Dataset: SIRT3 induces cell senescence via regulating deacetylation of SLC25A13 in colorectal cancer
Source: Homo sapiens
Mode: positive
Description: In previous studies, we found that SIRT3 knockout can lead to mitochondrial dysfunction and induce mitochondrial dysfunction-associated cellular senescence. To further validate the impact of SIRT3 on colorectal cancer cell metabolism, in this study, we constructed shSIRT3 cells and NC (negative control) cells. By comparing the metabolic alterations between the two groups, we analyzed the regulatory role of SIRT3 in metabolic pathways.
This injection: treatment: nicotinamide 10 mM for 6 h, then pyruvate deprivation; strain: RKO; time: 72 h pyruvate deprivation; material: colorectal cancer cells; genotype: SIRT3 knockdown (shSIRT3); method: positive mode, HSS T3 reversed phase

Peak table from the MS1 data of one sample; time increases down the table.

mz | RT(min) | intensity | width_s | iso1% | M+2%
84.835 | 13.11 | 4.0e5 | 10 | - | -
280.161 | 13.11 | 3.6e5 | 11 | - | -
297.239 | 13.12 | 3.4e5 | 6 | - | -
387.266 | 13.14 | 3.7e5 | 6 | - | -
308.142 | 13.16 | 1.9e6 | 4 | 34 | -
124.081 | 13.16 | 3.9e5 | 10 | - | -
308.293 | 13.16 | 3.3e5 | 6 | - | -
362.267 | 13.17 | 2.5e6 | 3 | - | -
287.235 | 13.17 | 8.4e5 | 5 | - | -
376.246 | 13.17 | 7.9e5 | 4 | - | -
306.277 | 13.17 | 6.6e5 | 10 | - | -
125.090 | 13.19 | 4.0e6 | 6 | - | -
728.517 | 13.20 | 3.1e6 | 7 | 35 | -
798.534 | 13.20 | 2.2e6 | 7 | 42 | 12
828.546 | 13.20 | 1.3e6 | 7 | 52 | -
802.531 | 13.20 | 1.3e6 | 6 | 50 | -
714.537 | 13.20 | 1.3e6 | 6 | 42 | -
824.552 | 13.20 | 1.2e6 | 6 | 43 | -
816.582 | 13.20 | 1.2e6 | 7 | 49 | -
750.500 | 13.20 | 1.0e6 | 6 | 48 | -
429.370 | 13.20 | 9.2e5 | 8 | 27 | -
700.485 | 13.20 | 7.8e5 | 6 | 39 | -
724.485 | 13.20 | 7.8e5 | 5 | 37 | -
795.603 | 13.20 | 7.3e5 | 12 | - | -
770.504 | 13.20 | 6.8e5 | 15 | 56 | -
772.519 | 13.20 | 5.1e5 | 13 | - | -
764.553 | 13.20 | 4.9e5 | 8 | 52 | -
738.501 | 13.20 | 4.8e5 | 7 | 63 | -
465.146 | 13.20 | 4.4e5 | 19 | - | -
856.575 | 13.20 | 3.8e5 | 6 | - | -
774.593 | 13.20 | 3.3e5 | 10 | - | -
740.552 | 13.22 | 4.4e6 | 6 | 41 | 15
518.319 | 13.22 | 3.8e6 | 6 | 24 | -
726.501 | 13.22 | 3.4e6 | 6 | 47 | -
806.564 | 13.22 | 2.7e6 | 11 | - | -
804.547 | 13.22 | 2.5e6 | 8 | 46 | -
768.547 | 13.22 | 2.4e6 | 20 | - | -
766.568 | 13.22 | 2.0e6 | 7 | 52 | -
752.515 | 13.22 | 1.8e6 | 7 | 40 | -
86.951 | 13.22 | 1.6e6 | 6 | - | -
768.584 | 13.22 | 1.6e6 | 7 | 48 | -
421.108 | 13.22 | 1.4e6 | 22 | 22 | -
725.553 | 13.22 | 1.3e6 | 6 | 43 | -
776.516 | 13.22 | 1.3e6 | 6 | 59 | -
790.568 | 13.22 | 1.3e6 | 7 | 59 | -
794.562 | 13.22 | 1.2e6 | 7 | 49 | 27
778.532 | 13.22 | 1.1e6 | 6 | 41 | -
830.562 | 13.22 | 1.1e6 | 6 | 54 | -
86.949 | 13.22 | 8.7e5 | 6 | - | -
834.593 | 13.22 | 8.3e5 | 7 | 42 | -
792.583 | 13.22 | 8.2e5 | 7 | - | -
854.562 | 13.22 | 7.9e5 | 6 | 49 | -
723.537 | 13.22 | 7.4e5 | 6 | - | -
685.431 | 13.22 | 7.3e5 | 20 | 45 | -
283.262 | 13.22 | 7.1e5 | 5 | - | -
87.062 | 13.22 | 6.5e5 | 6 | - | -
89.841 | 13.22 | 6.1e5 | 6 | - | -
742.531 | 13.22 | 6.0e5 | 7 | 47 | -
738.536 | 13.22 | 6.0e5 | 6 | 62 | -
826.529 | 13.22 | 5.4e5 | 6 | 60 | -
770.560 | 13.22 | 4.8e5 | 21 | - | -
698.469 | 13.22 | 4.4e5 | 6 | - | -
530.319 | 13.22 | 4.3e5 | 4 | - | -
87.061 | 13.22 | 4.0e5 | 6 | - | -
89.840 | 13.22 | 3.6e5 | 6 | - | -
712.520 | 13.22 | 3.6e5 | 5 | 57 | -
406.327 | 13.22 | 3.5e5 | 11 | - | -
83.836 | 13.22 | 3.3e5 | 6 | - | -
449.358 | 13.22 | 3.1e5 | 16 | - | -
390.311 | 13.23 | 1.3e6 | 6 | 20 | 30
740.517 | 13.23 | 1.0e6 | 22 | 62 | -
312.251 | 13.23 | 8.6e5 | 6 | - | -
237.220 | 13.23 | 7.6e5 | 7 | - | -
412.293 | 13.23 | 4.8e5 | 5 | - | -
814.566 | 13.23 | 4.4e5 | 6 | 71 | -
796.072 | 13.23 | 3.1e5 | 12 | 102 | -
102.128 | 13.25 | 4.7e6 | 15 | 7 | -
105.042 | 13.25 | 3.9e6 | 14 | 5 | -
255.230 | 13.25 | 2.0e6 | 5 | - | -
331.261 | 13.25 | 2.0e6 | 5 | - | -
450.428 | 13.25 | 9.7e5 | 14 | - | -
472.410 | 13.25 | 7.3e5 | 11 | - | -
261.129 | 13.25 | 6.2e5 | 21 | - | -
707.488 | 13.25 | 4.5e5 | 8 | - | -
850.549 | 13.25 | 4.4e5 | 12 | - | -
764.517 | 13.25 | 3.4e5 | 13 | - | -
242.246 | 13.26 | 2.2e6 | 5 | 15 | -
91.054 | 13.26 | 6.9e5 | 7 | - | -
124.091 | 13.26 | 6.2e5 | 17 | - | -
476.355 | 13.26 | 5.5e5 | 5 | - | -
668.591 | 13.26 | 4.5e5 | 17 | 37 | -
722.551 | 13.26 | 3.9e5 | 10 | - | -
103.955 | 13.26 | 3.8e5 | 16 | - | -
753.556 | 13.26 | 3.3e5 | 18 | - | -
266.210 | 13.26 | 3.1e5 | 6 | - | -
146.980 | 13.28 | 3.8e6 | 19 | 6 | -
663.462 | 13.28 | 6.8e5 | 8 | - | -
124.082 | 13.28 | 6.8e5 | 13 | - | -
147.097 | 13.28 | 5.2e5 | 22 | - | -
110.521 | 13.28 | 5.1e5 | 8 | - | -
283.273 | 13.28 | 5.1e5 | 4 | - | -
790.531 | 13.28 | 4.4e5 | 21 | - | -
343.786 | 13.28 | 3.6e5 | 21 | - | -
217.104 | 13.28 | 3.1e5 | 17 | - | -
575.410 | 13.29 | 1.7e6 | 9 | 37 | -
619.436 | 13.29 | 1.4e6 | 9 | 30 | -
90.977 | 13.29 | 1.1e6 | 9 | - | -
634.385 | 13.29 | 4.5e5 | 3 | - | -
783.063 | 13.29 | 4.2e5 | 10 | - | -
451.431 | 13.29 | 3.8e5 | 11 | - | -
228.195 | 13.29 | 3.7e5 | 10 | - | -
771.568 | 13.29 | 3.2e5 | 20 | 70 | -
487.358 | 13.31 | 3.0e6 | 9 | 25 | -
531.384 | 13.31 | 2.4e6 | 9 | 32 | -
331.282 | 13.31 | 1.3e6 | 4 | - | -
313.272 | 13.31 | 7.5e5 | 4 | - | -
326.340 | 13.31 | 7.2e5 | 9 | - | -
311.254 | 13.31 | 4.2e5 | 6 | - | -
422.382 | 13.31 | 3.8e5 | 6 | - | -
443.332 | 13.33 | 4.2e6 | 9 | 27 | -
399.306 | 13.33 | 3.0e6 | 9 | 24 | -
355.280 | 13.33 | 1.7e6 | 10 | 17 | -
270.278 | 13.33 | 7.3e5 | 4 | - | -
360.255 | 13.33 | 5.2e5 | 7 | - | -
142.097 | 13.34 | 1.5e6 | 21 | - | -
338.267 | 13.34 | 1.0e6 | 4 | - | -
263.236 | 13.34 | 1.0e6 | 4 | - | -
352.246 | 13.34 | 7.4e5 | 4 | - | -
83.061 | 13.36 | 4.4e6 | 20 | - | -
281.246 | 13.36 | 1.9e6 | 4 | 19 | -
614.480 | 13.36 | 1.4e6 | 10 | 32 | -
658.506 | 13.36 | 7.3e5 | 9 | 42 | -
657.175 | 13.36 | 6.5e5 | 18 | - | -
767.536 | 13.37 | 8.0e5 | 23 | - | -
96.841 | 13.37 | 7.2e5 | 4 | - | -
570.455 | 13.39 | 2.3e6 | 8 | 32 | -
660.400 | 13.39 | 5.0e5 | 5 | - | -
482.403 | 13.40 | 4.1e6 | 7 | 30 | -
526.429 | 13.40 | 3.4e6 | 8 | 32 | 7
394.351 | 13.40 | 3.1e6 | 8 | 20 | -
228.231 | 13.40 | 2.6e6 | 5 | - | -
123.091 | 13.40 | 2.2e6 | 69 | 10 | -
297.289 | 13.40 | 2.0e6 | 5 | 18 | -
147.097 | 13.40 | 7.1e5 | 9 | - | -
174.127 | 13.40 | 6.4e5 | 5 | - | -
145.985 | 13.40 | 5.0e5 | 14 | - | -
151.122 | 13.40 | 3.6e5 | 15 | - | -
147.099 | 13.40 | 3.1e5 | 6 | - | -
438.377 | 13.42 | 3.7e6 | 8 | 26 | -
357.298 | 13.42 | 2.6e6 | 5 | 33 | -
350.325 | 13.42 | 1.3e6 | 6 | 17 | -
663.449 | 13.42 | 8.5e5 | 6 | 52 | -
749.526 | 13.42 | 7.6e5 | 23 | - | -
378.333 | 13.42 | 6.1e5 | 5 | - | -
377.323 | 13.42 | 5.8e5 | 8 | - | -
409.381 | 13.42 | 5.4e5 | 10 | 43 | -
331.261 | 13.42 | 5.1e5 | 4 | - | -
176.126 | 13.42 | 4.2e5 | 19 | - | -
140.027 | 13.42 | 4.0e5 | 14 | - | -
751.541 | 13.42 | 3.5e5 | 21 | - | -
521.313 | 13.42 | 3.4e5 | 8 | - | -
314.304 | 13.42 | 3.0e5 | 4 | - | -
194.117 | 13.44 | 2.3e6 | 9 | 13 | -
356.350 | 13.44 | 1.6e6 | 6 | 28 | -
376.317 | 13.44 | 1.3e6 | 5 | - | -
416.153 | 13.44 | 8.8e5 | 8 | - | -
499.331 | 13.44 | 7.6e5 | 5 | 35 | -
646.610 | 13.44 | 7.4e5 | 20 | 48 | -
789.606 | 13.44 | 6.8e5 | 22 | - | -
680.476 | 13.44 | 6.8e5 | 8 | 55 | -
178.122 | 13.44 | 4.4e5 | 12 | - | -
793.588 | 13.44 | 3.6e5 | 8 | - | -
90.091 | 13.44 | 3.2e5 | 13 | - | -
384.345 | 13.44 | 3.2e5 | 10 | - | -
330.244 | 13.45 | 3.8e6 | 5 | - | -
84.508 | 13.45 | 1.9e6 | 23 | - | -
676.488 | 13.45 | 4.7e5 | 8 | - | -
704.519 | 13.47 | 4.2e6 | 21 | 43 | -
701.555 | 13.47 | 4.0e6 | 4 | 36 | -
136.061 | 13.47 | 2.6e6 | 30 | - | -
282.278 | 13.47 | 2.5e6 | 4 | - | -
84.507 | 13.47 | 1.0e6 | 22 | - | -
184.073 | 13.47 | 7.8e5 | 4 | - | -
716.518 | 13.47 | 7.5e5 | 19 | - | -
729.587 | 13.47 | 6.5e5 | 5 | - | -
690.503 | 13.47 | 5.0e5 | 17 | - | -
208.038 | 13.48 | 4.9e6 | 3 | - | -
97.991 | 13.48 | 4.8e6 | 8 | - | -
99.531 | 13.48 | 4.7e6 | 3 | - | -
166.990 | 13.48 | 4.6e6 | 14 | - | -
178.990 | 13.48 | 4.4e6 | 6 | - | -
287.631 | 13.48 | 4.4e6 | 3 | - | -
188.978 | 13.48 | 4.2e6 | 3 | - | -
133.033 | 13.48 | 4.2e6 | 3 | - | -
290.127 | 13.48 | 4.1e6 | 3 | - | -
108.023 | 13.48 | 4.1e6 | 5 | - | -
201.975 | 13.48 | 4.0e6 | 5 | - | -
100.510 | 13.48 | 4.0e6 | 4 | - | -
836.539 | 13.48 | 3.8e6 | 5 | 48 | -
165.990 | 13.48 | 3.6e6 | 3 | - | -
112.967 | 13.48 | 3.6e6 | 7 | - | -
309.643 | 13.48 | 3.1e6 | 3 | - | -
330.914 | 13.48 | 3.0e6 | 3 | - | -
268.616 | 13.48 | 3.0e6 | 3 | - | -
100.957 | 13.48 | 2.9e6 | 3 | - | -
142.983 | 13.48 | 2.9e6 | 3 | - | -
255.644 | 13.48 | 2.7e6 | 3 | - | -
154.004 | 13.48 | 2.5e6 | 3 | - | -
91.009 | 13.48 | 2.5e6 | 3 | - | -
130.034 | 13.48 | 2.4e6 | 3 | - | -
211.010 | 13.48 | 2.4e6 | 3 | - | -
195.019 | 13.48 | 2.4e6 | 3 | - | -
92.503 | 13.48 | 2.3e6 | 3 | - | -
265.251 | 13.48 | 2.3e6 | 4 | - | -
113.518 | 13.48 | 2.2e6 | 3 | - | -
243.001 | 13.48 | 2.2e6 | 5 | - | -
230.004 | 13.48 | 2.2e6 | 3 | - | -
239.236 | 13.48 | 2.2e6 | 3 | - | -
339.288 | 13.48 | 2.2e6 | 7 | - | -
168.980 | 13.48 | 2.0e6 | 3 | - | -
140.961 | 13.48 | 2.0e6 | 3 | - | -
508.337 | 13.48 | 2.0e6 | 3 | - | -
185.982 | 13.48 | 1.9e6 | 3 | - | -
446.733 | 13.48 | 1.9e6 | 3 | 70 | -
125.972 | 13.48 | 1.9e6 | 3 | - | -
123.048 | 13.48 | 1.9e6 | 3 | - | -
145.980 | 13.48 | 1.9e6 | 3 | - | -
327.917 | 13.48 | 1.8e6 | 3 | - | -
132.032 | 13.48 | 1.7e6 | 3 | - | -
203.970 | 13.48 | 1.5e6 | 5 | - | -
140.985 | 13.48 | 1.4e6 | 3 | - | -
237.019 | 13.48 | 1.3e6 | 8 | - | -
134.529 | 13.48 | 1.3e6 | 3 | - | -
92.006 | 13.48 | 1.2e6 | 3 | - | -
122.022 | 13.48 | 1.2e6 | 3 | - | -
331.283 | 13.48 | 1.2e6 | 4 | - | -
326.935 | 13.48 | 1.1e6 | 4 | - | -
313.272 | 13.48 | 1.1e6 | 3 | - | -
180.044 | 13.48 | 1.0e6 | 3 | - | -
312.941 | 13.48 | 9.8e5 | 3 | - | -
675.540 | 13.48 | 9.7e5 | 4 | - | -
546.353 | 13.48 | 9.5e5 | 6 | - | -
400.762 | 13.48 | 9.0e5 | 3 | - | -
478.327 | 13.48 | 7.7e5 | 6 | - | -
174.956 | 13.48 | 7.2e5 | 3 | - | -
179.990 | 13.48 | 5.9e5 | 5 | - | -
115.964 | 13.50 | 3.9e6 | 8 | - | -
163.990 | 13.50 | 3.8e6 | 5 | - | -
198.016 | 13.50 | 3.4e6 | 6 | - | -
193.006 | 13.50 | 2.7e6 | 12 | - | -
180.021 | 13.50 | 2.6e6 | 10 | - | -
120.527 | 13.50 | 1.8e6 | 3 | - | -
110.016 | 13.50 | 1.8e6 | 3 | - | -
267.124 | 13.50 | 1.8e6 | 5 | - | -
108.517 | 13.50 | 1.7e6 | 4 | - | -
160.983 | 13.50 | 1.7e6 | 8 | - | -
117.959 | 13.50 | 1.6e6 | 8 | - | -
221.011 | 13.50 | 1.5e6 | 8 | - | -
534.225 | 13.50 | 1.4e6 | 5 | - | -
195.008 | 13.50 | 1.3e6 | 6 | - | -
203.021 | 13.50 | 1.2e6 | 7 | - | -
343.284 | 13.50 | 1.0e6 | 22 | - | -
788.540 | 13.50 | 1.0e6 | 7 | - | -
202.995 | 13.50 | 9.4e5 | 3 | - | -
295.635 | 13.50 | 8.6e5 | 4 | - | -
275.122 | 13.50 | 8.3e5 | 7 | - | -
82.053 | 13.50 | 6.8e5 | 9 | - | -
125.529 | 13.51 | 3.0e6 | 13 | - | -
445.733 | 13.51 | 1.6e6 | 6 | 59 | -
296.145 | 13.51 | 1.5e6 | 8 | - | -
378.241 | 13.51 | 9.8e5 | 8 | 56 | -
119.025 | 13.51 | 8.6e5 | 10 | - | -
244.997 | 13.51 | 8.6e5 | 7 | - | -
222.015 | 13.51 | 5.5e5 | 8 | - | -
491.183 | 13.51 | 4.4e5 | 4 | - | -
153.010 | 13.52 | 2.6e6 | 32 | - | -
179.985 | 13.52 | 1.5e6 | 7 | - | -
137.037 | 13.52 | 1.4e6 | 10 | - | -
116.524 | 13.52 | 1.4e6 | 10 | - | -
420.762 | 13.52 | 1.2e6 | 6 | 62 | -
183.985 | 13.52 | 1.1e6 | 14 | - | -
200.012 | 13.52 | 1.0e6 | 6 | - | -
399.739 | 13.52 | 8.2e5 | 7 | - | -
470.236 | 13.52 | 7.5e5 | 5 | - | -
466.247 | 13.52 | 6.6e5 | 6 | - | -
118.065 | 13.52 | 6.2e5 | 44 | - | -
421.733 | 13.52 | 5.6e5 | 5 | - | -
110.518 | 13.54 | 4.7e6 | 17 | - | -
407.754 | 13.54 | 2.5e6 | 8 | 48 | -
170.984 | 13.54 | 2.5e6 | 13 | - | -
114.066 | 13.54 | 2.4e6 | 12 | - | -
88.509 | 13.54 | 2.2e6 | 15 | - | -
96.841 | 13.54 | 1.4e6 | 7 | - | -
234.131 | 13.54 | 1.3e6 | 7 | - | -
194.021 | 13.54 | 1.2e6 | 14 | - | -
136.999 | 13.54 | 9.7e5 | 13 | - | -
234.955 | 13.54 | 7.7e5 | 19 | - | -
81.045 | 13.54 | 7.4e5 | 17 | - | -
211.003 | 13.54 | 6.3e5 | 15 | - | -
158.002 | 13.54 | 5.9e5 | 36 | - | -
179.014 | 13.54 | 5.2e5 | 6 | - | -
110.520 | 13.55 | 4.7e6 | 16 | - | -
328.914 | 13.55 | 4.6e6 | 12 | - | -
180.989 | 13.55 | 4.5e6 | 15 | - | -
97.514 | 13.55 | 4.2e6 | 14 | - | -
155.990 | 13.55 | 3.7e6 | 19 | - | -
97.969 | 13.55 | 1.9e6 | 16 | - | -
99.012 | 13.55 | 1.5e6 | 16 | - | -
140.951 | 13.55 | 1.3e6 | 20 | - | -
154.983 | 13.55 | 1.2e6 | 16 | - | -
287.887 | 13.55 | 1.2e6 | 11 | - | -
137.987 | 13.55 | 9.6e5 | 14 | - | -
99.011 | 13.55 | 6.4e5 | 15 | - | -
157.005 | 13.55 | 4.6e5 | 13 | - | -
161.494 | 13.55 | 4.5e5 | 5 | - | -
406.746 | 13.55 | 4.1e5 | 4 | - | -
99.014 | 13.56 | 5.0e6 | 14 | - | -
110.024 | 13.56 | 2.2e6 | 12 | - | -
109.524 | 13.56 | 1.8e6 | 17 | - | -
183.981 | 13.56 | 3.9e5 | 13 | - | -
155.052 | 13.56 | 3.6e5 | 13 | - | -
110.012 | 13.56 | 3.5e5 | 10 | - | -
193.998 | 13.56 | 3.3e5 | 9 | - | -
77.999 | 13.58 | 2.4e6 | 17 | - | -
110.016 | 13.58 | 1.8e6 | 12 | - | -
154.995 | 13.58 | 6.9e5 | 20 | - | -
221.993 | 13.58 | 4.6e5 | 7 | - | -
213.982 | 13.59 | 2.4e6 | 15 | - | -
154.996 | 13.59 | 1.1e6 | 15 | - | -
200.995 | 13.59 | 1.0e6 | 14 | - | -
156.975 | 13.59 | 6.9e5 | 15 | - | -
145.985 | 13.59 | 6.0e5 | 14 | - | -
125.090 | 13.59 | 4.6e5 | 7 | - | -
148.086 | 13.59 | 3.9e5 | 15 | - | -
241.001 | 13.61 | 1.4e6 | 16 | - | -
167.998 | 13.61 | 1.0e6 | 20 | - | -
109.982 | 13.61 | 7.4e5 | 12 | - | -
215.979 | 13.61 | 7.1e5 | 15 | - | -
96.961 | 13.61 | 6.3e5 | 18 | - | -
173.000 | 13.61 | 5.2e5 | 15 | - | -
171.076 | 13.61 | 4.8e5 | 32 | - | -
313.927 | 13.61 | 4.4e5 | 8 | - | -
139.963 | 13.61 | 4.1e5 | 9 | - | -
182.993 | 13.61 | 3.8e5 | 9 | - | -
154.927 | 13.61 | 3.3e5 | 10 | - | -
111.968 | 13.62 | 2.0e6 | 17 | - | -
110.060 | 13.62 | 8.2e5 | 6 | - | -
153.998 | 13.62 | 5.7e5 | 14 | - | -
126.029 | 13.62 | 4.8e5 | 6 | - | -
119.523 | 13.62 | 3.8e5 | 10 | - | -
98.509 | 13.62 | 3.7e5 | 9 | - | -
103.955 | 13.62 | 3.1e5 | 7 | - | -
172.956 | 13.64 | 3.5e6 | 18 | - | -
155.986 | 13.64 | 1.3e6 | 16 | - | -
154.984 | 13.64 | 1.1e6 | 8 | - | -
304.890 | 13.64 | 7.8e5 | 15 | - | -
156.993 | 13.64 | 5.5e5 | 15 | - | -
197.000 | 13.64 | 4.5e5 | 32 | - | -
171.034 | 13.64 | 3.6e5 | 9 | - | -
312.941 | 13.64 | 3.4e5 | 6 | - | -
341.922 | 13.64 | 3.4e5 | 7 | - | -
318.885 | 13.65 | 6.3e5 | 12 | - | -
105.520 | 13.65 | 3.4e5 | 16 | - | -
147.970 | 13.65 | 3.2e5 | 12 | - | -
299.911 | 13.66 | 1.2e6 | 14 | - | -
114.964 | 13.66 | 7.0e5 | 20 | - | -
174.953 | 13.68 | 1.1e6 | 19 | - | -
276.895 | 13.68 | 7.1e5 | 11 | - | -
194.117 | 13.68 | 4.0e5 | 18 | - | -
126.972 | 13.68 | 3.6e5 | 9 | - | -
123.055 | 13.71 | 3.0e6 | 16 | - | -
167.981 | 13.71 | 1.1e6 | 44 | - | -
138.479 | 13.71 | 4.7e5 | 15 | - | -
110.027 | 13.71 | 3.2e5 | 11 | - | -
199.974 | 13.72 | 4.1e6 | 16 | - | -
127.039 | 13.72 | 2.6e6 | 15 | - | -
110.060 | 13.72 | 9.0e5 | 6 | - | -
294.861 | 13.72 | 3.8e5 | 5 | - | -
143.039 | 13.74 | 1.1e6 | 35 | - | -
184.002 | 13.74 | 5.5e5 | 10 | - | -
225.028 | 13.74 | 5.1e5 | 8 | - | -
110.016 | 13.75 | 7.9e5 | 16 | - | -
369.349 | 13.77 | 3.1e5 | 16 | - | -
102.091 | 13.78 | 2.1e6 | 22 | - | -
110.060 | 13.78 | 1.1e6 | 4 | - | -
139.017 | 13.80 | 2.5e6 | 12 | - | -
227.982 | 13.80 | 1.7e6 | 51 | - | -
200.991 | 13.80 | 6.8e5 | 42 | - | -
217.997 | 13.80 | 3.7e5 | 30 | - | -
283.909 | 13.83 | 2.2e6 | 9 | - | -
280.914 | 13.83 | 2.2e6 | 8 | - | -
258.885 | 13.83 | 2.1e6 | 6 | 10 | -
241.882 | 13.83 | 1.8e6 | 8 | - | -
284.908 | 13.83 | 1.6e6 | 8 | - | -
354.839 | 13.83 | 1.5e6 | 5 | 24 | -
266.937 | 13.83 | 1.1e6 | 6 | - | -
254.914 | 13.83 | 1.1e6 | 9 | - | -
353.831 | 13.83 | 9.1e5 | 5 | - | -
281.912 | 13.83 | 5.9e5 | 5 | - | -
286.905 | 13.83 | 5.5e5 | 5 | - | -
